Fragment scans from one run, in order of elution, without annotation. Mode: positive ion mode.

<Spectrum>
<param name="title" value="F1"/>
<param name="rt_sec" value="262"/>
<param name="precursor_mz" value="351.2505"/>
<m_z>93.033 95.050 105.034 106.074 116.981 125.091 130.999 141.128 143.104 147.042 147.119 151.099 155.079 157.104 163.114 217.107 219.097 258.095 296.233 299.176 301.174 315.202 317.213 333.195 336.184 347.200 349.158 349.202</m_z>
<abundance>23 23 28 29 26 23 23 23 26 30 24 35 24 28 44 41 23 23 28 30 27 23 24 28 26 26 30 100</abundance>
</Spectrum>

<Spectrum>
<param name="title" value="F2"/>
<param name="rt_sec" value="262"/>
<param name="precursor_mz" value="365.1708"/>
<m_z>107.083 111.079 123.043 143.081 149.100 157.044 160.071 163.078 164.080 168.111 180.115 189.893 204.070 223.054 235.142 237.101 239.012 243.100 265.151 295.091 296.103 329.176 347.223 349.155 349.243 350.165 363.169 363.208</m_z>
<abundance>28 51 27 29 31 27 29 31 27 34 27 29 28 33 31 29 27 35 34 30 28 30 42 29 34 28 100 77</abundance>
</Spectrum>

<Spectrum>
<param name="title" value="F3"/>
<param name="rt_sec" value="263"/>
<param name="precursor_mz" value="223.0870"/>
<m_z>99.079 117.022 118.996 133.101 135.078 137.834 147.112 157.074 158.971 159.121 165.135 178.964 180.980 182.995 189.020 191.001 193.052 197.098 201.096 203.023 205.114 206.995 207.031 207.141 208.033 209.014 212.962 217.075</m_z>
<abundance>15 16 15 22 28 15 18 22 18 16 17 17 21 21 15 28 17 17 17 15 15 16 100 22 30 42 17 16</abundance>
</Spectrum>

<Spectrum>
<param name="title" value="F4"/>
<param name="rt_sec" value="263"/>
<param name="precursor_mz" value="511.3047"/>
<m_z>101.062 113.022 115.088 125.097 139.111 143.107 144.077 147.117 169.100 227.124 237.156 261.110 269.136 283.231 285.123 286.150 335.193 337.089 343.183 357.714 359.257 365.104 423.272 472.339 479.265 504.237 509.236 509.278</m_z>
<abundance>42 44 45 42 51 42 45 47 47 53 49 73 44 51 47 49 45 47 49 44 45 44 44 60 44 44 100 76</abundance>
</Spectrum>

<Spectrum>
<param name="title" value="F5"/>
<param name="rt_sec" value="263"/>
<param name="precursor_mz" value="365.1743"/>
<m_z>95.087 106.072 119.084 127.074 153.092 163.076 165.129 167.096 181.066 190.996 191.139 193.121 198.113 209.154 223.089 235.276 249.141 257.186 262.085 287.150 291.190 320.694 331.172 343.174 349.193 349.239 363.176 363.215</m_z>
<abundance>44 42 46 54 44 44 48 46 42 52 48 44 48 72 46 44 48 50 58 46 52 50 46 56 58 54 100 100</abundance>
</Spectrum>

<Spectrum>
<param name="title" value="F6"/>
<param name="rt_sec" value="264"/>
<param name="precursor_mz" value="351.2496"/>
<m_z>107.068 117.072 133.081 134.053 135.114 147.078 151.001 156.111 163.114 168.081 179.073 192.070 192.094 205.120 217.102 227.132 233.076 243.133 245.109 282.084 302.045 303.187 316.167 333.204 334.209 335.187 349.169 349.202</m_z>
<abundance>19 23 22 24 22 19 23 20 20 23 23 20 22 23 22 25 19 20 20 20 20 23 23 21 23 35 39 100</abundance>
</Spectrum>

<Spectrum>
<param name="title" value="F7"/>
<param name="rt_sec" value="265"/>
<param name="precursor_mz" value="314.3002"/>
<m_z>98.106 105.033 121.064 123.083 133.101 137.092 141.090 149.059 149.134 150.060 171.112 187.171 199.099 201.161 205.100 211.097 213.098 218.111 225.129 239.090 239.126 253.174 260.163 269.181 277.182 277.221 278.247 294.212</m_z>
<abundance>8 33 8 8 7 7 7 100 8 26 7 8 7 7 7 7 8 8 8 8 7 7 7 7 7 7 10 10</abundance>
</Spectrum>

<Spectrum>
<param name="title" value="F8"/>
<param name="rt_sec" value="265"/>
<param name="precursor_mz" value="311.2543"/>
<m_z>99.046 99.083 109.064 109.101 119.085 133.102 137.094 139.110 153.026 153.092 155.108 162.097 165.067 168.111 173.129 177.127 223.131 229.198 247.085 259.174 275.199 277.182 277.209 291.195 293.209 294.212 309.118 309.202</m_z>
<abundance>10 13 11 11 10 15 10 21 10 10 30 19 10 12 12 12 10 28 15 13 45 16 14 30 100 22 11 14</abundance>
</Spectrum>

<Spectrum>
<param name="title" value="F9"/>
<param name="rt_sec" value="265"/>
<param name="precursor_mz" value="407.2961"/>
<m_z>115.054 121.039 127.082 139.053 141.109 161.058 163.110 167.156 171.102 184.075 192.111 199.133 207.106 211.138 227.122 241.142 249.126 263.122 283.104 309.147 313.200 337.202 369.287 371.238 374.238 387.237 388.242 405.221</m_z>
<abundance>31 100 33 60 31 32 33 36 70 31 35 58 31 46 53 47 37 33 32 37 36 36 35 45 35 79 42 64</abundance>
</Spectrum>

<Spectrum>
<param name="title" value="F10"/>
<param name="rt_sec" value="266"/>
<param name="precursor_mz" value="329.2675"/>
<m_z>93.072 107.086 131.090 139.113 149.060 155.106 157.122 158.123 159.094 167.087 167.106 177.126 191.139 193.129 195.132 205.179 208.141 211.135 257.189 275.199 276.204 293.211 294.215 294.245 295.189 311.219 313.236 327.187</m_z>
<abundance>9 9 9 21 84 29 51 15 9 9 15 22 10 13 12 9 9 17 13 13 13 100 18 9 15 38 11 14</abundance>
</Spectrum>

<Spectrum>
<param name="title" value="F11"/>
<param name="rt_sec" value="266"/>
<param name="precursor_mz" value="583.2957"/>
<m_z>95.047 105.034 131.085 139.076 143.083 143.105 166.076 193.119 197.042 207.143 211.149 221.130 267.161 330.142 334.146 347.184 349.200 385.232 394.280 499.218 523.215 527.315 533.309 546.385 580.355 581.301 581.350 581.359</m_z>
<abundance>50 33 75 34 47 53 36 41 36 33 36 33 65 34 40 50 49 42 35 33 45 34 39 74 42 100 42 78</abundance>
</Spectrum>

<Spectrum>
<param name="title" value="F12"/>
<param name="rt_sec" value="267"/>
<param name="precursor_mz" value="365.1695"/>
<m_z>95.031 103.055 108.992 113.096 121.105 135.082 146.065 163.142 165.093 167.092 172.082 201.102 205.085 207.109 211.091 223.115 225.114 233.159 243.164 245.069 293.185 328.230 328.255 345.164 345.212 349.196 349.227 363.209</m_z>
<abundance>54 68 73 56 51 83 59 61 56 68 51 66 54 51 54 95 100 59 63 51 66 54 54 54 54 83 54 95</abundance>
</Spectrum>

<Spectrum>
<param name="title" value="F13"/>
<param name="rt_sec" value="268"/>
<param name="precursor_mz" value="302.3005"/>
<m_z>95.085 107.076 109.096 110.057 112.073 129.066 181.082 183.173 189.048 198.040 200.203 203.188 209.114 216.045 225.145 236.237 237.237 238.256 247.167 248.231 265.182 266.247 267.251 283.191 284.260 285.202 285.260 286.160</m_z>
<abundance>7 4 5 7 6 4 7 14 5 4 8 5 4 4 5 25 8 4 9 7 4 100 35 5 17 5 7 4</abundance>
</Spectrum>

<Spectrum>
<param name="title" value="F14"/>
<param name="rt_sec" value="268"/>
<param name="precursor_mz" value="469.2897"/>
<m_z>105.071 108.057 150.052 199.088 202.163 203.157 208.086 209.114 213.118 221.149 233.077 257.071 261.110 262.115 266.052 281.165 299.166 300.175 315.079 321.178 323.066 327.078 329.131 331.237 413.232 433.290 433.502 467.231</m_z>
<abundance>15 15 15 15 17 15 18 24 15 15 34 19 100 21 15 16 15 17 15 15 15 16 23 17 15 32 15 39</abundance>
</Spectrum>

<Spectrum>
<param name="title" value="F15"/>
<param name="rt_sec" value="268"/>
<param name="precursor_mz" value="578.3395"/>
<m_z>93.068 96.057 130.075 131.086 133.085 143.083 155.084 201.131 227.132 261.110 261.147 262.117 295.190 321.165 337.104 338.106 353.197 365.130 381.188 415.227 440.177 441.211 442.219 501.229 543.304 575.290 576.299 578.340</m_z>
<abundance>18 12 16 16 13 22 19 42 16 15 12 19 15 17 100 39 12 15 17 13 13 86 15 13 16 13 16 24</abundance>
</Spectrum>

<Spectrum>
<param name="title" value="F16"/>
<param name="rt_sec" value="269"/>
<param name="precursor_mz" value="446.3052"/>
<m_z>101.045 103.019 125.103 145.068 147.076 149.094 189.094 190.096 209.118 213.114 227.129 233.119 241.143 242.150 245.139 253.142 259.155 261.112 277.147 321.174 322.181 389.223 411.238 425.242 429.250 430.254 444.274 446.305</m_z>
<abundance>16 15 13 45 13 15 40 15 19 12 29 52 22 19 49 14 52 19 12 100 15 13 12 15 27 23 13 41</abundance>
</Spectrum>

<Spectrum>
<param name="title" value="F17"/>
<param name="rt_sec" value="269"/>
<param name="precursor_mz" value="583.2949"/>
<m_z>117.065 121.064 135.121 139.123 141.070 143.110 147.078 153.092 153.134 168.999 189.141 199.110 227.057 227.127 233.074 261.110 267.158 347.173 374.229 458.225 477.291 479.239 523.216 563.359 565.235 567.303 580.277 581.359</m_z>
<abundance>35 34 39 35 100 35 34 35 37 35 39 35 39 48 35 51 44 44 46 37 41 35 89 68 46 38 41 62</abundance>
</Spectrum>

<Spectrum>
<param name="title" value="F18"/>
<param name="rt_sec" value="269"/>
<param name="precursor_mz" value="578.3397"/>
<m_z>95.050 105.034 105.073 143.085 148.086 201.126 202.122 261.109 261.144 262.156 267.159 307.154 321.172 337.103 365.134 371.225 377.219 381.189 385.279 399.179 441.212 442.218 501.235 522.347 560.321 575.318 576.334 578.340</m_z>
<abundance>11 21 18 14 16 23 11 36 22 19 18 12 12 100 29 11 11 16 11 11 61 37 23 14 16 22 13 45</abundance>
</Spectrum>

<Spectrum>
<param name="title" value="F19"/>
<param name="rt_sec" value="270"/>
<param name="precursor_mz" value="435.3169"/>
<m_z>107.043 165.134 197.134 199.147 217.146 227.130 229.144 233.153 246.144 249.110 257.147 259.138 261.113 275.158 276.195 287.203 288.159 291.234 303.134 341.241 361.197 363.275 370.319 399.233 401.275 402.228 417.264 433.256</m_z>
<abundance>16 17 16 17 17 15 24 15 17 17 19 17 34 15 15 15 20 18 18 18 18 19 18 30 17 26 37 100</abundance>
</Spectrum>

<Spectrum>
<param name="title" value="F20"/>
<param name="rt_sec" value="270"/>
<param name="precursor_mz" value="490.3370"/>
<m_z>103.020 104.022 119.016 119.083 125.097 135.084 145.069 147.048 153.087 189.093 191.073 227.128 228.133 235.103 236.103 245.137 261.115 277.150 279.121 299.149 365.198 366.204 367.197 376.043 453.335 469.239 470.248 471.275</m_z>
<abundance>31 8 8 8 9 14 26 34 12 24 18 54 25 26 9 18 14 21 9 26 100 26 27 9 12 9 16 12</abundance>
</Spectrum>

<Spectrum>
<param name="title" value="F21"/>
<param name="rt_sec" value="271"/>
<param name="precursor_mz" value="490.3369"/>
<m_z>145.066 147.047 149.063 189.093 191.072 202.146 219.093 221.143 227.130 231.108 235.099 261.111 277.147 293.170 299.150 323.155 333.219 338.122 365.197 366.202 367.200 453.248 455.250 457.286 469.241 470.240 471.251 473.359</m_z>
<abundance>10 22 11 14 22 7 7 8 14 10 21 9 23 8 19 10 8 8 100 31 8 9 18 9 29 15 16 8</abundance>
</Spectrum>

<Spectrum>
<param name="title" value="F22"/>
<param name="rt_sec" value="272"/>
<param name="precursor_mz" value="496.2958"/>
<m_z>105.066 108.057 135.086 138.046 168.994 205.162 215.024 227.156 233.083 246.918 259.094 261.110 262.110 277.182 293.193 299.331 308.094 409.228 441.308 459.236 461.247 461.284 465.296 477.339 479.285 493.202 493.280 494.265</m_z>
<abundance>14 9 9 9 9 10 9 10 12 9 14 100 20 9 10 10 9 9 9 11 10 18 15 11 11 22 10 11</abundance>
</Spectrum>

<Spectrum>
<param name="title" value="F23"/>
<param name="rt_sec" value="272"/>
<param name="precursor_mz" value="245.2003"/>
<m_z>95.084 97.102 107.084 109.064 111.079 111.115 115.075 116.080 121.102 123.116 125.096 127.076 129.090 131.085 139.110 139.147 143.104 147.115 163.148 164.154 173.131 181.158 182.160 191.143 199.167 209.155 227.164 228.163</m_z>
<abundance>7 12 12 7 10 7 11 8 18 13 29 8 8 17 13 14 9 7 100 26 47 70 7 17 8 29 77 11</abundance>
</Spectrum>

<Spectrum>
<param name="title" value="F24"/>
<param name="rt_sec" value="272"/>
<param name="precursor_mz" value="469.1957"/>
<m_z>115.052 135.118 147.076 147.117 149.061 156.111 179.108 221.140 223.122 227.054 230.150 233.075 236.140 261.112 265.109 293.168 351.174 356.159 365.145 375.214 417.253 433.268 435.277 437.328 453.288 453.337 466.246 467.251</m_z>
<abundance>26 27 27 43 27 26 26 30 27 34 26 37 26 100 33 27 39 30 33 31 40 29 29 27 38 43 46 63</abundance>
</Spectrum>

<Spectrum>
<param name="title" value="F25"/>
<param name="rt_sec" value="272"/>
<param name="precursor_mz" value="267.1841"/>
<m_z>87.907 105.070 109.063 109.101 117.070 119.089 131.086 141.093 144.096 149.031 149.138 163.149 173.132 183.102 207.099 207.132 207.161 213.130 216.186 229.129 230.123 231.029 233.157 236.113 247.090 250.178 251.198 265.141</m_z>
<abundance>46 62 37 35 32 32 32 35 32 40 38 35 35 38 38 32 35 33 40 33 37 37 62 40 35 35 87 100</abundance>
</Spectrum>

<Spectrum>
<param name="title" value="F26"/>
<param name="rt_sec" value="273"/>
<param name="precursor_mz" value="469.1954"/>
<m_z>119.079 138.942 203.094 225.155 233.075 261.107 265.116 285.125 293.127 318.135 325.218 329.170 338.108 343.146 345.138 347.180 358.173 366.819 369.222 404.272 417.266 433.255 436.282 437.286 452.213 454.304 466.256 467.258</m_z>
<abundance>24 24 25 24 50 100 41 27 30 28 25 25 25 25 25 24 24 24 25 24 39 30 41 31 24 25 50 52</abundance>
</Spectrum>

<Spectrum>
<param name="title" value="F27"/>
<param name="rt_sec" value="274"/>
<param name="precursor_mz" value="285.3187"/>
<m_z>106.087 107.090 110.071 113.134 120.088 128.984 135.014 152.117 153.085 155.111 165.130 167.110 168.150 171.102 181.093 181.120 185.123 198.032 211.010 226.153 239.159 240.232 241.230 244.204 248.138 265.183 277.147 283.164</m_z>
<abundance>12 14 12 12 11 11 11 10 10 16 10 24 11 14 10 13 10 12 10 10 10 100 18 11 10 13 12 15</abundance>
</Spectrum>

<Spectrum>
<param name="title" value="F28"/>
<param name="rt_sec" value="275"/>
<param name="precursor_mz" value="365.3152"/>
<m_z>110.030 119.051 126.049 147.052 155.101 157.101 158.082 159.028 160.993 165.124 173.063 180.109 184.089 189.151 236.091 239.166 240.147 247.111 249.147 257.125 262.213 277.147 307.277 329.163 331.192 346.173 363.183 363.239</m_z>
<abundance>66 54 78 59 56 59 59 63 54 54 54 54 59 54 59 63 59 71 61 63 66 56 100 56 56 71 61 61</abundance>
</Spectrum>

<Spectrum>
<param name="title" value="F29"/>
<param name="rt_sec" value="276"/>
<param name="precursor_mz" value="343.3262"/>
<m_z>105.034 163.075 240.232 241.234</m_z>
<abundance>7 17 100 21</abundance>
</Spectrum>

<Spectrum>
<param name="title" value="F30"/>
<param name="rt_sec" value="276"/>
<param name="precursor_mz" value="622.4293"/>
<m_z>101.038 103.022 145.066 147.047 154.098 177.086 189.095 191.073 234.091 235.101 265.142 279.124 309.198 323.150 335.656 383.164 449.124 455.229 456.233 497.278 498.280 499.290 502.216 551.326 570.300 619.376 620.332 620.389</m_z>
<abundance>7 15 10 29 6 10 6 23 6 11 6 7 8 7 7 27 8 9 7 100 19 7 6 8 7 10 7 14</abundance>
</Spectrum>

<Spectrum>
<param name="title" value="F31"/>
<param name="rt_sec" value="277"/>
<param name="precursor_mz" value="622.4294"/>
<m_z>101.040 103.024 147.047 148.047 189.094 191.071 210.084 223.131 227.126 235.101 261.110 272.939 321.168 337.110 381.194 383.168 385.180 399.233 455.233 456.237 469.254 497.277 498.282 551.295 585.364 587.332 619.377 620.387</m_z>
<abundance>12 16 37 20 12 22 12 15 20 46 20 12 18 12 16 44 15 12 33 12 16 100 40 15 19 12 14 27</abundance>
</Spectrum>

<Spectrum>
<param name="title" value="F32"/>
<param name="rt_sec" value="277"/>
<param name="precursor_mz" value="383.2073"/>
<m_z>95.064 117.095 121.055 125.096 135.116 143.108 157.084 178.103 181.082 185.114 239.076 245.075 263.124 298.170 301.164 305.198 307.163 317.175 323.149 329.217 330.178 345.239 347.219 363.214 364.242 365.251 366.199 381.236</m_z>
<abundance>41 39 39 39 70 39 46 39 64 70 47 46 86 51 42 42 44 41 75 46 51 44 53 47 41 42 49 100</abundance>
</Spectrum>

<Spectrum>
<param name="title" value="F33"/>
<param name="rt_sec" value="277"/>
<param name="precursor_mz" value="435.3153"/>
<m_z>105.073 109.104 123.045 141.098 149.028 227.128 229.144 245.142 247.099 249.179 255.159 259.144 261.151 267.146 276.148 291.156 319.101 319.175 341.182 372.147 385.213 399.237 400.239 401.276 418.263 419.680 432.758 433.253</m_z>
<abundance>31 53 31 29 31 87 73 59 31 44 37 31 33 37 37 36 31 45 33 31 31 92 100 37 31 33 35 71</abundance>
</Spectrum>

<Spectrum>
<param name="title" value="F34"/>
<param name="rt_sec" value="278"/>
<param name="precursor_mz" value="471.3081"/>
<m_z>97.073 107.085 125.096 135.114 137.174 145.103 146.101 155.083 186.105 209.114 227.126 233.082 245.139 246.138 248.091 261.109 267.130 277.140 283.154 289.185 294.132 298.183 305.179 326.194 417.270 453.248 453.334 454.250</m_z>
<abundance>9 19 11 10 8 12 12 8 8 11 77 11 100 9 8 24 8 10 15 8 8 8 9 9 8 54 11 9</abundance>
</Spectrum>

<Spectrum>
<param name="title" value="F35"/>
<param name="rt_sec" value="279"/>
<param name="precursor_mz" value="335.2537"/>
<m_z>105.033 107.082 113.094 127.114 135.116 147.081 149.058 150.063 157.101 167.076 175.116 183.132 184.164 185.156 192.080 196.161 223.110 224.083 239.138 248.100 260.121 261.189 281.213 298.270 318.207 319.222 324.680 333.666</m_z>
<abundance>25 29 24 25 25 25 100 56 33 24 33 45 27 26 34 26 27 27 42 29 28 26 27 25 34 26 25 26</abundance>
</Spectrum>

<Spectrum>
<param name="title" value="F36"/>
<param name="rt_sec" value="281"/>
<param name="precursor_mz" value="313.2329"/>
<m_z>97.069 105.034 109.110 120.081 125.097 132.060 137.076 139.114 149.059 150.063 153.092 163.073 171.101 189.107 190.110 221.093 233.190 245.135 249.091 261.186 275.193 277.190 279.197 280.205 280.260 284.172 311.156 311.223</m_z>
<abundance>5 18 6 5 8 6 6 6 100 13 9 8 13 10 6 6 7 5 6 9 7 6 26 6 7 6 6 6</abundance>
</Spectrum>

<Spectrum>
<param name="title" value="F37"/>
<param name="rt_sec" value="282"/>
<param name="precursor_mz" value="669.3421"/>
<m_z>115.055 117.070 121.064 129.070 131.090 141.072 143.087 161.101 169.100 177.091 203.121 227.142 232.149 243.087 255.121 275.148 288.167 346.225 353.081 369.169 393.234 471.941 511.815 609.254 631.364 665.320 667.252 667.358</m_z>
<abundance>57 61 39 56 40 43 78 38 69 38 44 100 49 38 44 42 86 40 40 43 39 44 40 49 38 38 47 60</abundance>
</Spectrum>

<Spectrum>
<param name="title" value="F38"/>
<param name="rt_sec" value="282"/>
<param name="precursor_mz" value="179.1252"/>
<m_z>96.992 103.057 105.033 106.072 108.053 115.054 123.045 124.046 137.083 141.053 142.065 161.094 162.098 166.052 170.060 177.125</m_z>
<abundance>31 37 97 24 34 64 100 64 39 34 37 96 51 36 28 33</abundance>
</Spectrum>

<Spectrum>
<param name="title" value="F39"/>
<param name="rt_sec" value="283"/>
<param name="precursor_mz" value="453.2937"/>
<m_z>93.070 99.046 125.089 135.078 151.077 163.121 183.132 191.101 195.074 209.121 227.124 229.162 235.133 249.147 269.172 287.328 293.208 307.240 314.155 314.186 326.154 334.092 351.228 419.282 421.282 437.249 451.218 451.263</m_z>
<abundance>35 32 32 37 34 37 35 35 35 53 57 41 35 34 35 34 34 34 38 38 35 35 34 34 34 50 34 100</abundance>
</Spectrum>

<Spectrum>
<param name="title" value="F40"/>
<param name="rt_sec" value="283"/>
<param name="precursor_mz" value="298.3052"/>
<m_z>107.088 116.065 120.057 121.101 122.107 123.047 123.078 125.100 133.067 141.093 159.119 163.116 165.060 172.037 177.128 183.101 197.129 201.084 225.161 245.231 247.166 257.248 258.284 260.234 261.139 262.242 280.263 281.269</m_z>
<abundance>10 10 10 9 12 10 10 9 9 13 10 10 10 10 10 9 9 9 10 10 10 15 10 10 11 10 100 18</abundance>
</Spectrum>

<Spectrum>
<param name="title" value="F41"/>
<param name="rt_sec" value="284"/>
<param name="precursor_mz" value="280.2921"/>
<m_z>103.051 108.081 121.921 123.120 125.094 133.108 135.102 136.075 136.123 137.099 139.078 155.106 163.149 181.128 209.131 215.190 217.110 235.166 250.248 255.095 257.103 261.194 262.152 263.166 263.232 265.141 269.103 273.169</m_z>
<abundance>43 38 41 38 83 48 48 81 50 40 47 38 36 40 43 40 41 40 100 40 50 50 50 38 45 45 47 50</abundance>
</Spectrum>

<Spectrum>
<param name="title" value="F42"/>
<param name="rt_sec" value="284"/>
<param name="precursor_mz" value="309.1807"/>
<m_z>102.047 103.053 123.086 129.072 137.060 147.043 149.059 152.060 155.103 161.061 162.068 163.073 175.075 178.075 185.096 189.090 191.106 197.056 207.083 229.085 235.072 249.127 255.095 267.105 275.196 277.123 291.194 293.208</m_z>
<abundance>34 38 37 36 74 39 38 33 36 50 100 49 50 36 71 46 66 41 53 45 57 44 35 62 56 52 64 58</abundance>
</Spectrum>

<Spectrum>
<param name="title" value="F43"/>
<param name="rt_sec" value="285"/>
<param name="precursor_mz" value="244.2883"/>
<m_z>76.011 98.104 113.096 145.087 147.081 151.074 154.088 155.066 167.071 172.039 173.032 178.080 179.179 181.034 187.166 192.067 198.101 199.059 200.082 201.096 205.131 207.138 209.131 211.175 213.118 215.021 226.252</m_z>
<abundance>50 40 48 100 56 50 40 42 54 46 44 42 48 40 42 44 46 46 52 54 50 50 44 40 46 44 50</abundance>
</Spectrum>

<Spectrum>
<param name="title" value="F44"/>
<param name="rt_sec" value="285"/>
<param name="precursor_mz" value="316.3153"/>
<m_z>105.033 114.994 116.031 121.061 123.085 149.060 150.063 154.068 155.091 157.099 167.099 173.115 183.101 185.115 187.915 202.064 203.108 210.101 255.133 257.192 266.146 269.065 275.211 280.261 285.108 288.168 291.190 298.270</m_z>
<abundance>40 9 8 8 9 100 17 8 8 8 9 9 18 10 10 11 8 9 8 8 11 10 9 58 10 12 9 14</abundance>
</Spectrum>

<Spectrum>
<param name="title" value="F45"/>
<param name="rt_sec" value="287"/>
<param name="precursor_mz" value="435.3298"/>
<m_z>115.060 121.036 128.060 133.085 135.081 139.050 143.103 174.121 177.131 209.121 223.134 227.127 231.111 239.162 246.144 267.123 268.155 307.114 309.163 331.081 333.158 337.231 341.212 399.232 417.269 419.242 421.274 433.255</m_z>
<abundance>24 39 27 23 24 39 25 23 23 23 24 40 23 24 28 25 23 36 25 23 28 23 23 31 38 24 24 100</abundance>
</Spectrum>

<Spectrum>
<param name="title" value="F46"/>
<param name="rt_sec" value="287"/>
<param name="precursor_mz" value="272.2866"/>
<m_z>95.083 100.075 119.087 121.097 122.087 135.084 139.076 161.126 195.182 208.847 217.157 223.093 224.239 225.137 225.197 235.099 236.243 237.187 249.138 253.931 254.247 255.249 261.136</m_z>
<abundance>7 6 7 5 7 7 7 7 6 7 7 6 12 6 7 6 6 7 6 10 100 18 6</abundance>
</Spectrum>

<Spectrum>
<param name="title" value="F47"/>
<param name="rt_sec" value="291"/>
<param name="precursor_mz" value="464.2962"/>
<m_z>77.879 91.052 93.064 103.056 105.069 117.072 119.090 147.116 148.121 158.070 163.114 207.139 223.093 261.115 263.248 277.120 287.689 288.175 307.170 327.176 328.185 342.204 364.196 387.203 388.206 397.683 423.112 429.246</m_z>
<abundance>8 10 6 7 20 12 7 100 22 6 7 14 10 7 7 7 7 7 8 17 15 8 8 59 18 7 7 7</abundance>
</Spectrum>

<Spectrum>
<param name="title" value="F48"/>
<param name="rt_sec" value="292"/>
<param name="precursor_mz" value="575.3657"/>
<m_z>99.048 139.075 173.061 213.108 227.126 231.132 245.132 251.122 261.111 262.114 267.157 277.180 337.105 338.106 351.165 365.137 369.189 387.200 415.229 441.283 509.389 521.349 523.328 537.344 539.282 540.289 557.295 573.305</m_z>
<abundance>10 10 9 16 37 11 18 9 34 12 15 15 100 22 10 30 12 27 10 10 10 11 10 13 17 17 17 15</abundance>
</Spectrum>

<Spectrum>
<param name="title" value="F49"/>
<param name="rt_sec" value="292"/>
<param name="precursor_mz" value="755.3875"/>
<m_z>91.055 121.066 122.065 130.079 155.087 168.097 180.089 209.129 227.036 228.107 249.999 253.156 385.134 395.187 442.018 455.205 475.932 483.269 495.714 593.140 610.843 628.308 695.286 696.284 752.414 753.309 753.417 753.497</m_z>
<abundance>96 60 54 52 92 60 87 63 52 54 60 100 54 79 54 56 60 52 63 52 56 60 62 73 60 63 81 54</abundance>
</Spectrum>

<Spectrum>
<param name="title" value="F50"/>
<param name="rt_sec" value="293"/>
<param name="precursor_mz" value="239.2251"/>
<m_z>105.033 106.037 110.072 112.117 115.075 121.103 123.044 123.081 125.094 135.116 140.958 151.110 163.074 163.116 164.078 165.081 165.124 177.131 178.101 179.097 179.140 181.996 184.091 203.103 211.203 212.075 221.199 224.187</m_z>
<abundance>60 5 6 6 7 6 6 8 7 6 6 9 100 8 32 6 5 5 6 5 6 6 7 6 16 8 7 5</abundance>
</Spectrum>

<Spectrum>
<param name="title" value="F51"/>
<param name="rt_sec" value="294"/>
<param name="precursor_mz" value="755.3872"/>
<m_z>115.055 143.084 149.095 167.086 175.108 195.115 209.130 210.137 236.152 239.129 253.154 261.111 335.166 351.211 368.214 395.176 445.266 454.254 455.205 456.214 555.259 615.277 695.283 740.400 751.432 752.356 753.290 753.499</m_z>
<abundance>33 45 62 41 45 56 33 37 78 32 100 36 37 34 33 49 39 33 37 48 41 42 41 37 35 40 48 51</abundance>
</Spectrum>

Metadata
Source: Homo sapiens
Mass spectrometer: maXis
Preparation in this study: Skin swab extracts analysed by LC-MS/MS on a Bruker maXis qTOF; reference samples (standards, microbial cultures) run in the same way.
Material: skin swab
Dataset: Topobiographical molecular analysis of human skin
